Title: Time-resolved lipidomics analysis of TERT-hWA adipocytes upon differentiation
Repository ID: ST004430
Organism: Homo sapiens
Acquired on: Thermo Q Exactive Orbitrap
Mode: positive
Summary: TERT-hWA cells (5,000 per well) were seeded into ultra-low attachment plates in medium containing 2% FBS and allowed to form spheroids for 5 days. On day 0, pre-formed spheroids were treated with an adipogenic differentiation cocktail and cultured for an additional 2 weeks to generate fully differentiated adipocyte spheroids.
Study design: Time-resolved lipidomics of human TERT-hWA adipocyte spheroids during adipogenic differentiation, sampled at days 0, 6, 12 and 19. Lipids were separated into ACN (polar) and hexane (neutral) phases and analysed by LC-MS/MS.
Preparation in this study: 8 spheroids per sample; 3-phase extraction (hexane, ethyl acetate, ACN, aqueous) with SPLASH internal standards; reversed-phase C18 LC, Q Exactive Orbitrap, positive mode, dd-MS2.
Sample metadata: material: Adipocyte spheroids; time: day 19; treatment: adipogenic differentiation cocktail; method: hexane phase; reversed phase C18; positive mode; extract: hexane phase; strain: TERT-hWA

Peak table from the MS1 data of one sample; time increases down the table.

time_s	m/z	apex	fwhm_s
57	426.3068	7.3e4	19
57	292.1759	6.8e4	11
57	513.3230	5.9e4	11
57	274.1650	5.8e4	32
57	344.2074	5.5e4	29
57	321.2043	3.7e4	24
57	290.1604	3.0e4	16
57	300.7797	2.4e4	32
59	299.1832	1.6e5	8
59	304.1763	1.4e5	13
59	376.0604	1.3e5	11
59	332.2434	1.2e5	24
59	300.2537	1.1e5	13
59	304.2121	9.1e4	29
59	284.2222	8.6e4	13
59	344.2434	8.5e4	8
59	272.1859	8.2e4	26
59	320.2071	7.9e4	13
59	346.2228	7.4e4	26
59	338.2326	7.0e4	8
59	302.2329	7.0e4	24
59	343.2957	6.6e4	24
59	253.1800	6.6e4	35
59	376.2336	6.5e4	13
59	270.2067	6.4e4	16
59	298.2378	6.2e4	11
59	332.2069	5.8e4	19
59	330.2641	5.4e4	51
59	318.2278	5.3e4	43
59	286.1650	4.8e4	11
59	346.2591	4.5e4	35
59	362.2171	4.5e4	16
59	348.2022	3.9e4	13
59	282.2070	3.7e4	21
59	360.2010	3.2e4	13
62	266.2329	2.5e5	13
62	331.0025	1.9e5	11
62	271.1891	1.5e5	19
62	256.1908	1.1e5	13
62	311.1856	1.1e5	13
62	290.2844	9.2e4	11
62	432.2388	7.5e4	8
62	386.2544	6.9e4	37
62	272.2587	6.4e4	11
62	297.1691	6.0e4	29
62	674.5064	5.6e4	13
62	253.1431	5.4e4	32
62	350.2176	5.3e4	16
62	250.2096	5.1e4	11
62	360.2384	4.5e4	35
62	313.1638	3.7e4	11
62	285.3348	2.4e4	77
65	318.1915	1.6e5	11
65	326.7323	5.2e4	24
65	250.8041	4.6e4	29
65	276.1445	4.0e4	16
65	291.8307	3.6e4	27
65	366.7215	3.6e4	29
65	264.7796	3.4e4	35
65	255.1231	2.9e4	13
65	399.2299	2.8e4	27
65	402.7642	2.7e4	46
65	466.6672	2.5e4	40
65	386.6884	2.3e4	13
65	484.6364	2.2e4	19
65	307.8031	2.2e4	35
67	324.7352	7.6e4	32
67	308.7628	5.8e4	27
67	340.7936	5.8e4	115
67	283.1443	5.8e4	11
67	384.6911	5.5e4	24
67	322.7382	5.0e4	27
67	306.7658	4.1e4	24
67	310.7598	3.9e4	24
67	380.6971	3.4e4	24
67	440.6530	3.3e4	29
67	424.6804	3.2e4	24
67	426.6775	3.0e4	24
67	396.7555	3.0e4	48
67	500.6090	2.6e4	16
67	426.7808	2.4e4	35
67	482.6393	2.4e4	19
67	458.7086	2.4e4	46
67	444.6476	1.9e4	11
67	411.1725	1.9e4	11
67	524.6259	1.9e4	24
67	508.6537	1.7e4	16
70	376.2699	1.4e5	13
70	298.2016	1.1e5	13
70	274.2016	1.1e5	37
70	382.6940	6.4e4	29
70	326.2331	5.1e4	37
70	353.1945	4.4e4	13
70	456.7114	3.9e4	43
70	442.6502	3.3e4	27
70	331.2113	2.9e4	11
70	558.5673	2.5e4	16
70	422.6834	1.9e4	16
70	464.6700	1.7e4	24
70	309.1693	1.7e4	13
73	342.2278	2.8e5	11
73	369.1912	2.5e5	8
73	328.1335	2.2e5	11
73	351.2492	1.9e5	8
73	314.2328	1.3e5	14
73	269.1750	1.3e5	11
73	400.2699	1.2e5	27
73	286.2016	7.8e4	43
73	373.2420	2.4e4	11
73	406.7112	2.4e4	43
73	307.2479	2.0e4	24
75	370.2592	1.6e5	14
75	316.2486	8.9e4	43
75	315.1361	7.1e4	24
75	256.8210	6.3e4	43
75	314.7797	5.8e4	40
75	732.5477	4.0e4	24
75	312.7827	4.0e4	35
75	316.7769	3.4e4	45
75	408.7082	3.2e4	43
75	258.8182	2.9e4	48
75	324.2751	2.8e4	32
75	348.7525	2.7e4	70
78	300.2172	2.6e5	11
78	283.1906	1.6e5	11
78	328.2485	1.5e5	13
78	280.8380	9.0e4	292
78	402.2858	7.4e4	14
78	279.1019	6.3e4	8
78	587.3672	5.0e4	13
78	609.3805	3.6e4	22
78	368.8223	3.0e4	93
78	790.5894	2.8e4	13
78	631.3936	2.8e4	16
78	358.2596	2.4e4	21
78	296.1861	2.3e4	19
78	514.6702	2.2e4	32
78	384.2955	1.7e4	13
81	368.2800	2.5e5	13
81	372.1363	1.9e5	564
81	316.2122	1.5e5	11
81	299.1758	8.3e4	16
81	543.3414	7.1e4	13
81	368.2436	6.3e4	11
81	265.1804	5.9e4	16
81	565.3543	5.6e4	11
81	290.7937	4.8e4	75
81	254.8240	4.7e4	45
81	398.7523	4.0e4	56
81	311.2211	2.5e4	38
81	263.1645	1.6e4	16
81	310.2380	1.4e4	16
84	334.2228	1.1e5	11
84	362.2541	6.5e4	11
84	499.3149	6.3e4	13
84	521.3280	6.2e4	13
84	338.7967	5.6e4	131
84	273.8614	5.3e4	104
84	364.3059	3.9e4	19
84	390.2496	3.9e4	13
84	388.2696	3.6e4	51
84	292.1504	3.4e4	141
84	400.2337	3.0e4	16
84	292.7907	2.8e4	91
84	306.2641	2.5e4	104
84	432.6946	1.9e4	27
84	271.1697	1.5e4	19
86	370.2019	2.0e5	16
86	325.1438	1.5e5	11
86	282.8350	7.0e4	262
86	477.3018	5.5e4	13
86	892.5423	3.9e4	11
86	267.9178	3.1e4	107
86	430.6974	2.6e4	32
86	416.3015	2.5e4	32
86	328.8201	2.1e4	72
86	410.7050	1.8e4	27
86	398.2905	1.7e4	13
86	268.1396	1.7e4	30
86	437.3463	1.4e4	32
86	395.8145	1.2e4	24
89	350.2693	2.0e5	11
89	378.3008	1.9e5	8
89	308.2224	1.3e5	13
89	266.2119	1.1e5	8
89	386.2909	6.5e4	19
89	302.1541	4.6e4	13
89	848.5166	4.3e4	11
89	804.4903	4.1e4	11
89	350.7495	2.8e4	64
89	290.1348	2.6e4	189
89	374.7355	2.3e4	38
89	346.2956	2.1e4	19
89	299.3505	1.7e4	21
89	299.2584	1.5e4	13
91	337.2012	1.7e5	13
91	354.2278	1.7e5	13
91	366.2644	8.0e4	11
91	760.4633	4.1e4	13
91	327.2166	3.3e4	11
91	428.3015	3.0e4	46
91	374.7660	2.2e4	91
91	361.1988	2.1e4	13
91	372.3111	1.8e4	13
91	256.8507	1.7e4	45
91	323.0556	1.7e4	101
94	325.2013	9.8e4	32
94	340.2851	4.3e4	13
94	310.2744	3.4e4	19
94	307.1903	3.0e4	13
97	289.1776	6.6e4	11
97	368.3164	4.6e4	13
97	430.3171	3.4e4	29
97	284.8497	3.2e4	109
97	672.4112	2.6e4	11
97	324.8084	2.1e4	115
97	378.3213	2.0e4	19
97	275.8585	1.9e4	56
97	444.2966	1.7e4	11
100	335.1256	1.8e5	13
100	372.2749	5.9e4	24
100	251.2006	5.1e4	16
100	551.3961	4.9e4	16
100	309.2060	4.7e4	29
100	316.9390	3.4e4	208
100	285.2063	2.6e4	19
100	404.8206	2.3e4	181
100	281.8430	1.7e4	21
100	381.3407	1.5e4	43
100	412.3063	1.5e4	11
100	256.0931	1.5e4	43
100	274.8083	1.4e4	14
102	507.3698	1.6e5	13
102	529.3829	9.6e4	14
102	634.4533	2.3e4	11
102	502.4600	1.9e4	11
102	303.2319	1.7e4	29
105	485.3568	2.2e5	16
105	269.2112	1.1e5	11
105	251.7336	2.7e4	11
105	576.4112	2.4e4	11
105	326.8231	2.2e4	91
105	790.5528	1.8e4	11
105	382.8374	1.8e4	75
108	463.3434	2.6e5	16
108	312.2302	2.4e5	13
108	492.3174	1.5e5	11
108	464.2862	8.8e4	11
108	908.6530	7.3e4	11
108	306.8519	6.4e4	311
108	952.6789	3.6e4	11
108	352.7843	2.0e4	56
108	257.1903	1.6e4	21
108	352.8373	1.6e4	32
110	330.2194	1.4e5	13
110	864.6263	1.3e5	13
110	702.5007	6.7e4	16
110	317.1153	6.7e4	11
110	352.2486	4.1e4	13
110	746.5269	3.9e4	13
110	532.3851	3.5e4	19
110	354.2644	3.3e4	21
110	265.1438	3.2e4	19
110	268.8646	3.0e4	131
110	491.3746	2.8e4	19
110	440.3593	2.4e4	11
110	358.7809	1.8e4	53
110	484.3857	1.7e4	11
110	365.8156	1.4e4	19
113	259.1907	2.8e5	11
113	820.6000	2.2e5	13
113	399.2510	1.7e5	11
113	444.3095	6.4e4	8
113	302.2693	2.1e4	24
116	386.2905	1.8e5	13
116	614.4482	1.3e5	19
116	658.4745	9.1e4	19
116	273.1851	8.3e4	13
116	336.1958	7.8e4	11
116	397.3041	7.1e4	13
116	318.2429	5.1e4	16
116	488.3587	4.6e4	19
116	595.3723	3.2e4	11
116	396.3327	2.7e4	13
118	444.3323	5.0e4	21
118	573.3592	4.0e4	13
118	810.5584	2.8e4	11
118	311.2565	1.6e4	24
121	570.4221	1.8e5	16
121	400.3067	5.3e4	19
121	766.5315	4.9e4	11
121	277.2163	3.8e4	24
121	336.8517	3.2e4	197
121	275.2373	2.0e4	21
121	286.9580	1.9e4	24
121	402.3582	1.8e4	45
121	394.8105	1.7e4	35
124	526.3957	2.2e5	16
124	722.5055	9.9e4	16
124	293.1747	3.9e4	21
124	310.2377	3.1e4	11
124	322.2953	3.0e4	64
124	529.3329	2.5e4	13
124	510.4009	1.8e4	13
126	482.3694	2.8e5	18
126	291.1955	7.7e4	8
126	537.1669	1.9e4	42
126	309.2833	1.9e4	61
126	275.1242	1.7e4	37
129	678.4792	1.9e5	13
129	466.3745	5.4e4	18
129	390.2855	3.1e4	75
129	404.8391	3.0e4	157
129	294.1702	2.2e4	110
129	478.1772	1.4e4	13
132	389.1120	2.5e5	24
132	368.2797	2.1e5	10
132	340.2484	1.5e5	10
132	374.2902	9.3e4	10
132	406.1387	8.7e4	24
132	411.0942	7.8e4	24
132	297.0827	7.0e4	24
132	267.1595	4.8e4	24
132	516.3539	3.2e4	16
132	499.3144	2.0e4	26
132	299.3504	1.5e4	32
134	394.3166	2.5e5	16
134	422.3479	1.4e5	18
134	432.1964	8.8e4	11
134	284.8378	3.0e4	152
134	367.2481	2.8e4	16
134	314.3055	2.8e4	276
134	338.8489	2.1e4	125
134	350.2540	1.8e4	56
137	378.3216	1.7e5	18
137	350.2903	7.1e4	18
137	279.1955	6.0e4	8
137	672.4899	5.5e4	11
137	498.4004	3.0e4	21
137	468.3552	2.4e4	11
137	422.7696	2.3e4	128
137	300.8223	2.1e4	125
137	354.8218	2.1e4	138
139	425.2149	1.6e5	11
139	284.8701	9.1e4	227
139	480.3537	8.0e4	327
139	334.2952	4.9e4	18
139	362.8661	4.0e4	157
139	352.8246	3.9e4	149
139	364.8106	3.7e4	243
139	473.3451	2.9e4	13
139	629.3700	2.6e4	200
139	355.2452	2.2e4	13
139	454.3286	2.1e4	64
139	565.3541	1.9e4	29
139	394.2591	1.7e4	24
139	457.2779	1.6e4	24
142	530.4056	1.5e5	16
142	628.4634	8.0e4	11
142	429.3189	7.0e4	16
142	386.2904	5.9e4	13
142	407.3367	5.9e4	13
142	369.2638	4.3e4	11
142	507.3301	3.6e4	16
142	454.3743	2.7e4	29
142	348.1404	1.9e4	152
142	324.2016	1.7e4	42
145	323.2216	8.6e4	16
145	307.1904	5.2e4	11
145	441.3214	3.2e4	11
145	356.9477	2.4e4	152
145	310.8512	2.0e4	106
145	394.8111	1.6e4	16
147	584.4375	1.1e5	13
147	463.3032	6.3e4	13
147	385.2928	4.8e4	13
147	305.2684	2.6e4	48
147	410.3479	2.4e4	29
147	400.9118	2.2e4	56
147	378.8386	1.8e4	82
147	266.8498	1.6e4	37
147	368.8096	1.6e4	48
150	397.2952	1.9e5	16
150	540.4115	1.6e5	13
150	278.8936	8.9e4	216
150	419.2772	7.8e4	16
150	305.2112	6.2e4	11
150	776.5732	4.5e4	13
150	280.8905	2.9e4	197
150	271.1538	2.8e4	13
150	305.2521	1.9e4	24
150	257.0997	1.4e4	32
153	340.2485	2.7e5	16
153	319.2845	2.4e5	16
153	308.2222	1.8e5	8
153	311.2215	7.5e4	8
153	258.9804	6.0e4	305
153	341.2666	4.9e4	13
153	309.2044	4.5e4	21
155	496.3850	2.0e5	13
